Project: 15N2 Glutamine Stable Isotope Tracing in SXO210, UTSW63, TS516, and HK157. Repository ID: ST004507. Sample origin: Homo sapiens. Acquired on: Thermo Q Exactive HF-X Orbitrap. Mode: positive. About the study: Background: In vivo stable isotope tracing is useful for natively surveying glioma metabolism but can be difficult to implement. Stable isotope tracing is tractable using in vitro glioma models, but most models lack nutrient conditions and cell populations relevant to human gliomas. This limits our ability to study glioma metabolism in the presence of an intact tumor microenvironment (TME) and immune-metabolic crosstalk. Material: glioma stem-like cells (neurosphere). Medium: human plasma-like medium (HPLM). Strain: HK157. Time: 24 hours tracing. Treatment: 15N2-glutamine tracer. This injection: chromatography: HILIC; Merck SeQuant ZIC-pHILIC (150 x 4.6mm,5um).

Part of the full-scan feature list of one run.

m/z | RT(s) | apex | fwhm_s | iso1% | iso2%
82.065 | 472 | 7.1e4 | 8 | - | -
262.110 | 472 | 6.9e4 | 10 | - | -
77.566 | 472 | 4.4e4 | 7 | - | -
153.041 | 473 | 2.5e5 | 7 | - | -
172.073 | 473 | 2.3e5 | 10 | - | -
153.028 | 473 | 1.6e5 | 6 | - | -
147.071 | 473 | 1.6e5 | 9 | - | -
295.102 | 473 | 1.5e5 | 17 | - | -
225.053 | 473 | 1.1e5 | 6 | - | -
586.028 | 473 | 1.0e5 | 7 | - | -
702.068 | 473 | 9.8e4 | 7 | - | -
530.132 | 473 | 8.0e4 | 5 | - | -
226.050 | 473 | 7.3e4 | 9 | - | -
248.998 | 473 | 5.3e4 | 8 | - | -
129.066 | 473 | 4.9e4 | 7 | - | -
149.105 | 474 | 2.5e5 | 13 | - | -
211.005 | 474 | 8.6e4 | 6 | - | -
140.985 | 475 | 1.1e5 | 30 | - | -
93.021 | 475 | 6.6e4 | 37 | - | -
227.047 | 475 | 6.3e4 | 6 | - | -
385.152 | 475 | 6.2e4 | 6 | - | -
87.044 | 476 | 1.3e5 | 8 | - | -
105.067 | 476 | 1.0e5 | 5 | - | -
114.110 | 476 | 4.6e4 | 9 | - | -
518.898 | 476 | 3.8e4 | 12 | - | -
206.066 | 476 | 3.7e4 | 10 | - | -
347.068 | 476 | 3.6e4 | 5 | - | -
74.097 | 477 | 9.2e4 | 20 | - | -
320.872 | 478 | 6.0e4 | 15 | - | -
105.042 | 478 | 5.3e4 | 5 | - | -
396.841 | 478 | 4.6e4 | 9 | - | -
130.086 | 478 | 4.3e4 | 10 | - | -
380.867 | 478 | 3.9e4 | 9 | - | -
266.930 | 478 | 3.9e4 | 6 | - | -
126.055 | 478 | 3.2e4 | 8 | - | -
398.838 | 478 | 2.0e4 | 6 | - | -
87.055 | 480 | 2.8e5 | 8 | - | -
116.034 | 480 | 1.3e5 | 7 | - | -
178.021 | 480 | 1.1e5 | 15 | - | -
322.909 | 480 | 5.5e4 | 13 | - | -
